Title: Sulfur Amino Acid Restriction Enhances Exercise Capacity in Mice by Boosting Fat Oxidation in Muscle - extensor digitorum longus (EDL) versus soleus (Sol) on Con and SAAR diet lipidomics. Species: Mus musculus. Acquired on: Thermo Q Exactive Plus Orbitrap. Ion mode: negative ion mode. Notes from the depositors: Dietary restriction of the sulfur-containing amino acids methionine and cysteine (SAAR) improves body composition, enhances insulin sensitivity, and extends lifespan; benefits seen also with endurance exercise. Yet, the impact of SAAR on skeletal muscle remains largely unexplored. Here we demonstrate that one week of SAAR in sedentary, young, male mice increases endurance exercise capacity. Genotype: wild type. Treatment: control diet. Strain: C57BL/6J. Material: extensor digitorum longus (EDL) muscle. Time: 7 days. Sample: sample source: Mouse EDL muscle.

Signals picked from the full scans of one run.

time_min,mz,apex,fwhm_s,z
12.74,612.413,9.8e4,7,-
12.74,251.166,9.0e4,15,-
12.76,549.416,3.5e5,11,1
12.76,418.297,1.3e5,8,-
12.76,801.551,9.1e4,17,-
12.78,850.538,2.7e5,10,1
12.78,637.578,2.3e5,36,1
12.78,254.249,1.8e5,10,-
12.78,862.595,1.2e5,27,-
12.78,842.631,8.8e4,52,-
12.78,998.767,8.4e4,42,-
12.81,353.343,5.6e5,56,1
12.81,967.554,3.6e5,14,1
12.81,732.295,2.5e5,10,-
12.81,732.590,2.4e5,11,1
12.81,644.242,2.2e5,8,-
12.81,991.553,2.0e5,14,1
12.81,660.461,1.5e5,14,-
12.81,705.571,1.4e5,15,-
12.81,831.559,1.2e5,25,-
12.81,439.416,1.1e5,36,-
12.81,595.495,1.1e5,13,-
12.81,283.192,1.1e5,55,-
12.81,425.400,1.0e5,24,-
12.81,241.181,9.0e4,63,-
12.81,375.327,8.9e4,36,-
12.83,894.503,1.4e5,11,1
12.83,519.348,1.3e5,25,-
12.83,323.296,1.3e5,15,-
12.83,257.240,1.1e5,101,-
12.83,353.285,1.1e5,20,-
12.83,952.550,9.5e4,11,-
12.83,523.473,9.4e4,18,-
12.83,223.134,8.8e4,59,-
12.85,804.518,8.5e5,11,1
12.85,870.548,4.6e5,18,1
12.85,758.477,4.5e5,13,1
12.85,471.442,1.7e5,25,-
12.85,714.507,1.6e5,22,-
12.85,704.021,9.8e4,57,-
12.88,812.502,6.0e5,13,1
12.88,764.501,2.8e5,15,1
12.88,379.358,2.7e5,14,-
12.88,565.520,2.0e5,17,-
12.88,634.296,1.2e5,8,-
12.88,486.359,1.1e5,7,-
12.88,515.374,1.1e5,6,-
12.90,924.551,1.4e5,14,1
12.90,791.638,1.2e5,36,-
12.90,686.569,1.2e5,39,-
12.90,780.518,1.0e5,6,-
12.90,501.066,1.0e5,7,3
12.92,765.610,4.1e5,63,-
12.92,894.547,2.6e5,11,1
12.92,503.063,9.0e4,7,-
12.95,778.595,2.1e5,39,-
12.95,658.277,1.6e5,8,-
12.95,969.563,1.3e5,17,-
12.95,857.594,1.3e5,22,-
12.95,900.553,1.2e5,6,-
12.95,766.499,1.0e5,20,-
12.95,715.511,8.5e4,15,-
12.97,550.334,2.8e5,11,1
12.97,652.288,2.5e5,8,-
12.97,790.631,2.2e5,41,-
12.97,779.295,2.0e5,14,-
12.97,753.451,1.4e5,7,-
12.97,474.286,1.3e5,18,-
12.97,719.618,1.2e5,21,-
12.97,664.292,9.8e4,11,-
12.97,267.233,9.4e4,98,-
12.97,329.161,8.6e4,36,-
12.97,259.119,8.6e4,55,-
12.99,861.593,6.1e5,42,-
12.99,856.511,5.3e5,10,1
12.99,627.500,2.9e5,10,1
12.99,651.594,1.7e5,11,-
12.99,611.412,1.2e5,11,-
12.99,309.102,1.2e5,35,-
12.99,381.337,9.8e4,32,-
13.02,810.530,6.5e5,13,1
13.02,687.542,4.6e5,15,-
13.02,874.560,3.1e5,13,1
13.02,844.550,2.3e5,11,1
13.02,830.534,2.0e5,11,-
13.02,623.562,1.8e5,12,1
13.02,709.527,1.4e5,12,-
13.02,762.266,9.4e4,7,-
13.04,773.534,8.0e5,14,1
13.04,745.609,6.4e5,21,-
13.04,537.380,3.5e5,19,1
13.04,737.539,3.1e5,12,1
13.04,751.577,3.0e5,56,1
13.04,431.336,2.8e5,11,-
13.04,437.400,1.6e5,18,-
13.04,710.266,1.5e5,6,-
13.04,737.285,1.4e5,7,-
13.04,649.579,9.5e4,25,-
13.04,679.626,9.1e4,24,-
13.04,758.966,8.8e4,11,-
13.06,430.332,5.7e5,10,-
13.06,535.509,3.9e5,14,1
13.06,685.396,2.5e5,14,1
13.06,605.551,2.3e5,28,-
13.06,607.567,2.2e5,18,-
13.06,866.536,1.8e5,11,-
13.06,747.567,1.6e5,8,-
13.06,920.519,1.3e5,11,-
13.06,282.280,1.3e5,11,-
13.06,725.427,1.1e5,7,-
13.06,720.295,1.1e5,8,-
13.06,647.598,9.8e4,18,-
13.06,633.583,9.0e4,7,-
13.09,625.427,8.2e5,10,1
13.09,461.364,4.3e5,11,1
13.09,521.384,4.0e5,11,1
13.09,510.395,3.9e5,10,1
13.09,686.478,3.4e5,15,1
13.09,821.534,3.3e5,11,-
13.09,739.407,2.2e5,8,1
13.09,688.545,1.8e5,12,-
13.09,902.556,1.2e5,8,-
13.09,989.833,1.1e5,8,-
13.09,751.649,1.0e5,19,-
13.09,593.516,9.7e4,14,-
13.09,804.618,9.3e4,8,-
13.11,777.632,6.6e5,10,1
13.11,739.587,6.0e5,65,1
13.11,932.601,5.1e5,10,1
13.11,424.063,2.6e5,8,-
13.11,663.638,2.0e5,17,1
13.11,918.588,1.9e5,11,1
13.11,947.911,1.7e5,7,-
13.11,426.059,1.6e5,7,-
13.11,753.673,1.5e5,11,-
13.11,621.583,1.4e5,12,-
13.11,609.437,1.2e5,8,-
13.11,955.845,1.2e5,22,1
13.11,241.145,9.9e4,74,-
13.11,740.526,9.6e4,21,-
13.11,617.552,9.1e4,24,-
13.13,808.492,8.4e5,12,1
13.13,787.658,3.3e5,28,-
13.13,794.535,2.8e5,8,-
13.13,803.654,2.6e5,11,-
13.13,588.478,2.2e5,10,1
13.13,551.540,2.1e5,15,1
13.13,732.295,2.0e5,11,-
13.13,487.262,1.8e5,7,-
13.13,808.549,1.7e5,10,-
13.13,407.283,1.4e5,11,-
13.13,653.573,1.3e5,10,-
13.13,664.965,1.2e5,70,-
13.13,817.631,1.1e5,8,-
13.13,921.521,8.9e4,12,-
13.13,770.536,8.6e4,10,-
13.16,655.421,8.2e5,8,1
13.16,975.944,8.1e5,8,1
13.16,519.478,3.4e5,11,1
13.16,710.478,1.9e5,10,-
13.16,284.260,1.7e5,11,-
13.16,908.519,1.7e5,10,-
13.16,663.593,1.5e5,29,-
13.16,600.331,1.2e5,6,-
13.16,816.481,1.2e5,10,-
13.16,866.495,1.1e5,11,-
13.16,612.273,8.7e4,18,-
13.18,825.631,4.4e5,18,-
13.18,924.572,3.4e5,8,1
13.18,743.004,2.1e5,11,-
13.18,640.445,1.9e5,10,-
13.18,451.416,1.5e5,12,-
13.18,813.636,1.3e5,12,-
13.18,992.942,1.2e5,8,-
13.18,777.589,1.2e5,19,-
13.20,623.598,8.8e5,8,1
13.20,967.879,5.0e5,11,1
13.20,750.305,4.8e5,10,1
13.20,787.621,4.6e5,8,1
13.20,807.631,3.6e5,11,1
13.20,797.538,3.1e5,12,-
13.20,771.626,2.7e5,14,1
13.20,801.638,2.5e5,24,1
13.20,654.303,2.2e5,10,-
13.20,747.260,2.0e5,10,1
13.20,818.608,1.7e5,11,1
13.20,720.204,1.6e5,8,1
13.20,816.654,1.5e5,14,1
13.20,849.679,1.4e5,14,-
13.20,829.668,1.3e5,11,-
13.20,207.139,1.3e5,66,-
13.20,389.308,1.3e5,8,-
13.20,375.308,1.3e5,7,-
13.20,595.567,1.2e5,11,-
13.20,855.684,1.1e5,11,-
13.22,740.500,7.4e5,10,1
13.22,683.606,6.7e5,14,1
13.22,744.280,4.8e5,8,1
13.22,939.849,3.9e5,14,1
13.22,690.508,3.6e5,12,1
13.22,773.640,3.6e5,18,-
13.22,857.557,3.6e5,10,1
13.22,750.530,3.0e5,15,1
13.22,742.966,2.8e5,8,1
13.22,981.768,2.8e5,18,1
13.22,765.221,2.1e5,12,1
13.22,567.535,1.8e5,8,-
13.22,977.796,1.5e5,7,1
13.22,821.644,1.5e5,14,-
13.22,439.358,1.4e5,17,-
13.22,817.533,1.3e5,19,-
13.22,763.886,1.3e5,12,-
13.22,849.637,1.1e5,11,-
13.22,795.537,1.0e5,10,-
13.22,540.276,9.1e4,7,-
13.25,791.520,1.9e5,19,1
13.25,772.492,1.5e5,11,-
13.25,928.551,1.1e5,8,-
13.27,479.374,4.1e5,11,1
13.27,824.546,3.7e5,14,1
13.27,949.765,3.5e5,12,1
13.27,549.416,3.2e5,11,1
13.27,367.322,2.9e5,10,-
13.27,800.545,2.6e5,12,1
13.27,841.601,2.0e5,7,-
13.27,745.942,1.5e5,17,-
13.27,718.960,1.2e5,12,-
13.27,826.633,1.2e5,18,-
13.27,416.022,1.1e5,94,-
13.29,896.562,5.2e5,15,1
13.29,968.579,4.3e5,15,1
13.29,776.621,1.8e5,40,-
13.29,579.336,1.4e5,7,-
13.29,609.438,1.3e5,10,-
13.29,531.405,1.1e5,10,-
13.29,815.301,9.5e4,12,-
13.32,519.348,4.3e5,11,1
13.32,853.562,3.9e5,11,1
13.32,493.263,3.8e5,11,1
13.32,920.561,3.7e5,22,1
13.32,425.364,2.3e5,10,-
13.32,774.644,1.7e5,22,-
13.32,693.604,1.5e5,42,1
13.32,744.000,1.5e5,21,-
13.32,865.670,1.2e5,14,-
13.32,900.571,8.7e4,10,-
13.34,842.496,6.3e5,11,1
13.34,643.556,2.6e5,12,1
13.34,611.412,2.5e5,11,1
13.34,932.563,2.0e5,8,-
13.34,670.574,1.9e5,14,-
13.34,761.158,1.4e5,8,-
13.34,467.303,1.3e5,96,-
13.34,537.489,9.2e4,17,-
13.34,831.557,9.2e4,26,-
13.36,619.567,6.1e5,15,1
13.36,667.600,5.8e5,11,1
13.36,547.509,2.5e5,15,1
13.39,721.643,2.1e5,17,-
13.39,875.566,1.8e5,15,-
13.39,611.454,1.4e5,8,-
13.39,887.744,1.4e5,14,-
13.39,612.521,1.2e5,7,-
13.39,766.614,9.7e4,21,-
13.41,718.614,5.4e5,58,-
13.41,762.633,4.9e5,17,-
13.41,749.533,3.2e5,13,-
13.41,865.535,3.2e5,10,1
13.41,775.619,2.8e5,43,-
13.41,521.494,2.2e5,15,-
13.41,887.715,2.0e5,11,-
13.41,535.437,1.9e5,10,-
13.41,565.556,1.9e5,8,1
13.41,891.549,1.6e5,11,1
13.41,831.647,1.2e5,17,-
13.41,955.845,1.2e5,19,1
13.41,817.631,1.2e5,17,-
13.41,758.534,1.1e5,7,-
13.43,922.577,2.7e5,17,1
13.43,793.627,1.7e5,31,-
13.43,615.442,1.7e5,10,1
13.43,585.503,1.4e5,7,-
13.43,742.667,1.3e5,15,-
13.43,536.512,9.1e4,18,-
13.43,816.529,8.6e4,10,-
13.46,522.358,4.1e5,10,1
13.46,489.395,1.3e5,8,-
13.46,593.515,1.2e5,14,-
13.46,754.540,1.1e5,10,-
13.46,241.181,9.2e4,17,-
13.46,665.609,9.0e4,14,-
13.48,745.610,6.6e5,18,-
13.48,639.443,3.5e5,15,-
13.48,725.640,2.3e5,19,-
13.48,578.136,1.8e5,8,-
13.48,651.594,1.1e5,39,-
13.48,492.325,1.0e5,7,-
13.48,580.134,1.0e5,7,-
13.48,229.144,9.0e4,57,-
13.48,740.589,8.9e4,17,-
13.50,776.547,8.0e5,14,1
13.50,789.866,4.7e5,11,-
13.50,814.600,3.3e5,10,-
13.50,449.254,2.5e5,13,-
13.50,677.610,2.5e5,19,1
13.50,662.329,2.1e5,11,-
13.50,698.308,2.0e5,22,-
13.50,414.374,2.0e5,8,-
13.50,803.614,2.0e5,24,1
13.50,395.244,1.6e5,15,-
13.50,722.647,1.1e5,13,-
13.50,545.478,8.7e4,25,-
13.53,220.147,5.4e5,17,-
13.53,775.551,3.6e5,11,-
13.53,662.477,2.7e5,10,1
13.53,792.271,2.6e5,13,-
13.53,707.620,2.0e5,21,-
13.53,239.129,1.2e5,102,-
13.53,438.078,1.2e5,7,-
13.53,760.298,1.0e5,18,-
13.53,227.165,9.3e4,22,-
13.53,223.134,9.0e4,44,-
13.55,789.844,5.0e5,14,-
13.55,593.551,2.6e5,13,1
13.55,758.580,1.8e5,10,-
13.55,954.565,1.8e5,11,1
13.55,737.675,1.6e5,11,-
13.55,298.943,1.4e5,17,-
13.55,769.647,1.2e5,15,-
13.55,580.396,1.1e5,63,-
13.57,793.534,4.8e5,15,1
13.57,627.443,3.5e5,15,1
13.57,659.550,1.4e5,26,-
13.57,784.549,1.2e5,8,-
13.57,204.904,9.5e4,10,-
13.60,748.493,8.4e5,11,1
13.60,828.576,7.6e5,13,1
13.60,655.421,6.5e5,19,1
13.60,810.544,6.3e5,14,1
13.60,312.291,3.2e5,11,-
13.60,516.288,1.8e5,11,-
13.60,678.279,1.6e5,8,-
13.60,476.276,1.6e5,7,-
13.60,886.607,1.1e5,7,-
13.60,916.512,1.1e5,7,-
13.60,892.520,9.9e4,11,-
13.62,686.310,8.7e5,10,1
13.62,703.299,5.6e5,8,1
13.62,709.432,5.4e5,15,1
13.62,676.280,3.5e5,11,-
13.62,718.482,3.3e5,17,1
13.62,649.614,3.0e5,17,1
13.62,640.305,2.0e5,10,-
13.62,700.915,2.0e5,10,-
13.62,661.505,1.7e5,11,-
13.62,841.624,1.7e5,10,-
13.62,680.317,1.5e5,7,-
13.62,496.282,1.4e5,6,-
13.62,857.594,1.3e5,11,-
13.62,896.543,1.1e5,6,-
13.62,924.574,1.0e5,7,-
13.62,288.995,9.9e4,18,-
13.62,271.119,9.5e4,7,-
13.62,213.186,9.4e4,102,-
13.64,563.541,5.0e5,11,1
13.64,787.199,3.0e5,10,-
13.64,439.379,2.3e5,11,-
13.64,880.605,1.7e5,11,-
13.64,633.583,1.5e5,22,-
13.64,844.469,1.4e5,6,-
13.64,886.504,1.3e5,7,-
13.64,708.623,1.0e5,18,-
13.64,805.611,9.9e4,10,-
13.66,914.591,5.3e5,11,1
13.66,757.647,5.2e5,14,1
13.66,407.389,4.6e5,10,1
13.66,383.353,3.0e5,22,1
13.66,733.602,2.8e5,8,1
13.66,734.312,2.2e5,10,-
13.66,507.324,2.1e5,12,-
13.66,396.393,1.5e5,14,-
13.66,733.565,1.4e5,35,1
13.66,309.101,1.4e5,18,-
13.66,710.011,1.2e5,17,-
13.66,426.338,1.2e5,6,-
13.66,257.103,9.0e4,105,-
13.69,898.577,4.3e5,22,1
13.69,832.548,3.5e5,14,1
13.69,284.260,2.2e5,10,-
13.69,467.447,1.4e5,22,-
13.69,241.108,9.5e4,14,-
13.69,694.482,8.7e4,8,-
13.71,532.379,2.9e5,11,-
13.71,559.437,1.5e5,8,-
13.71,949.589,1.3e5,7,-
13.73,842.533,7.0e5,12,-
13.73,679.625,4.2e5,11,1
13.73,785.804,3.6e5,14,1
13.73,715.494,3.0e5,8,1
13.73,326.270,1.7e5,6,-
